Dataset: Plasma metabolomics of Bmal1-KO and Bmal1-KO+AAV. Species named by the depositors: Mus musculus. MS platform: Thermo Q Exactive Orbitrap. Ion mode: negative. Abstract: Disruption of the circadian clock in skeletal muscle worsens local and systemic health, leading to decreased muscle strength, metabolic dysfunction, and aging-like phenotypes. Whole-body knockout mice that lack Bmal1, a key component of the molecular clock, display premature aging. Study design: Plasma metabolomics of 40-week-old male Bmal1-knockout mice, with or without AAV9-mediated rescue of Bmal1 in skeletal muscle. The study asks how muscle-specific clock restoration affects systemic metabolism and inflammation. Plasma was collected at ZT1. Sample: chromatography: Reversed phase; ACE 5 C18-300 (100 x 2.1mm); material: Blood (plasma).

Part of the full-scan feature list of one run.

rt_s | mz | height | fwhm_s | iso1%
737 | 241.181 | 1.3e5 | 4 | 12
737 | 500.278 | 1.3e5 | 5 | 27
737 | 395.243 | 1.1e5 | 3 | 21
737 | 236.141 | 2.5e5 | 3 | -
738 | 385.223 | 1.6e5 | 3 | 23
740 | 239.165 | 3.8e5 | 3 | 14
740 | 309.170 | 4.6e5 | 3 | 19
740 | 237.149 | 3.0e5 | 3 | 16
741 | 347.111 | 1.0e5 | 3 | 18
741 | 279.123 | 3.9e5 | 3 | 17
741 | 243.196 | 3.1e5 | 3 | 16
742 | 207.139 | 3.0e5 | 5 | 14
743 | 265.144 | 4.5e5 | 5 | 17
743 | 333.132 | 2.5e5 | 5 | 19
743 | 241.181 | 1.3e5 | 3 | 12
743 | 316.947 | 1.6e5 | 81 | -
745 | 248.960 | 2.8e5 | 87 | -
745 | 381.225 | 1.3e5 | 3 | 23
747 | 102.956 | 1.7e5 | 83 | -
747 | 215.165 | 3.8e5 | 3 | 14
748 | 536.298 | 1.1e5 | 3 | 29
749 | 190.051 | 3.9e5 | 1 | -
749 | 264.124 | 1.5e5 | 1 | -
749 | 239.165 | 1.2e5 | 3 | 16
751 | 687.275 | 1.9e5 | 3 | 31
753 | 378.241 | 8.3e5 | 3 | 20
753 | 512.299 | 2.7e5 | 3 | 25
753 | 391.285 | 2.2e5 | 3 | 28
754 | 643.288 | 1.4e5 | 3 | 42
754 | 474.262 | 3.3e5 | 3 | 27
756 | 313.238 | 3.4e5 | 3 | 20
757 | 498.262 | 1.4e5 | 3 | 29
758 | 293.174 | 1.1e5 | 3 | 15
758 | 271.191 | 7.5e5 | 3 | 17
760 | 687.275 | 2.2e5 | 3 | 34
760 | 215.165 | 1.6e5 | 4 | 14
760 | 190.051 | 1.5e5 | 1 | -
760 | 309.170 | 1.2e5 | 3 | 21
760 | 283.191 | 1.0e5 | 4 | -
761 | 643.288 | 1.9e5 | 3 | 34
762 | 437.240 | 2.2e5 | 4 | 28
762 | 785.473 | 1.4e5 | 3 | 44
762 | 241.181 | 1.1e5 | 5 | 12
762 | 586.314 | 3.7e5 | 3 | 33
763 | 474.262 | 7.9e5 | 3 | 27
763 | 488.237 | 1.7e5 | 6 | -
763 | 227.165 | 1.0e5 | 7 | 16
763 | 464.276 | 1.5e5 | 5 | 26
763 | 524.277 | 2.6e5 | 4 | 28
764 | 580.286 | 1.8e5 | 3 | 25
764 | 269.212 | 1.1e5 | 3 | 19
765 | 191.107 | 7.1e5 | 4 | 13
765 | 498.262 | 2.3e5 | 3 | 27
765 | 500.278 | 1.3e5 | 4 | 25
765 | 380.257 | 1.2e5 | 3 | 21
766 | 544.267 | 1.7e5 | 3 | 31
766 | 239.129 | 8.7e5 | 3 | 16
767 | 307.116 | 1.5e5 | 3 | 17
768 | 621.304 | 1.3e5 | 3 | 32
769 | 630.301 | 2.1e5 | 7 | 34
769 | 215.165 | 8.7e5 | 3 | 13
769 | 311.186 | 2.2e5 | 3 | 19
769 | 283.152 | 1.2e5 | 3 | 15
770 | 654.301 | 1.1e5 | 3 | 35
771 | 450.262 | 2.8e5 | 3 | 24
772 | 556.325 | 5.3e5 | 3 | 29
772 | 269.212 | 1.2e5 | 3 | 18
773 | 524.277 | 1.3e5 | 3 | 29
774 | 307.152 | 2.8e5 | 3 | 16
774 | 544.267 | 2.6e5 | 3 | 27
774 | 568.267 | 1.1e5 | 3 | 32
775 | 361.163 | 4.0e5 | 3 | 20
776 | 315.253 | 3.5e5 | 3 | 19
776 | 213.149 | 1.5e5 | 3 | 13
777 | 501.300 | 1.4e5 | 3 | 28
778 | 313.078 | 3.1e5 | 3 | 25
778 | 571.288 | 1.8e5 | 3 | 31
778 | 621.303 | 1.3e5 | 4 | 32
778 | 606.301 | 5.4e5 | 4 | 29
778 | 528.286 | 1.2e5 | 4 | 28
778 | 610.314 | 2.0e5 | 3 | 35
779 | 457.332 | 2.0e5 | 3 | 35
781 | 544.265 | 4.4e5 | 3 | 29
782 | 568.264 | 4.7e5 | 3 | 31
783 | 249.149 | 2.2e5 | 3 | 14
783 | 526.315 | 1.1e5 | 4 | 34
783 | 592.264 | 6.1e5 | 3 | 31
783 | 660.252 | 1.1e5 | 3 | 28
784 | 229.180 | 6.7e5 | 3 | 14
784 | 297.152 | 5.0e5 | 11 | 18
784 | 213.149 | 1.5e5 | 4 | 14
785 | 830.591 | 7.4e5 | 55 | 49
785 | 129.976 | 1.3e5 | 26 | -
786 | 285.207 | 6.3e5 | 3 | 17
786 | 263.165 | 3.8e5 | 3 | 18
786 | 315.253 | 6.4e5 | 3 | 19
788 | 157.011 | 6.5e5 | 14 | 4
788 | 700.305 | 1.4e5 | 3 | 35
788 | 554.301 | 3.6e5 | 4 | 29
788 | 504.305 | 3.4e5 | 3 | 35
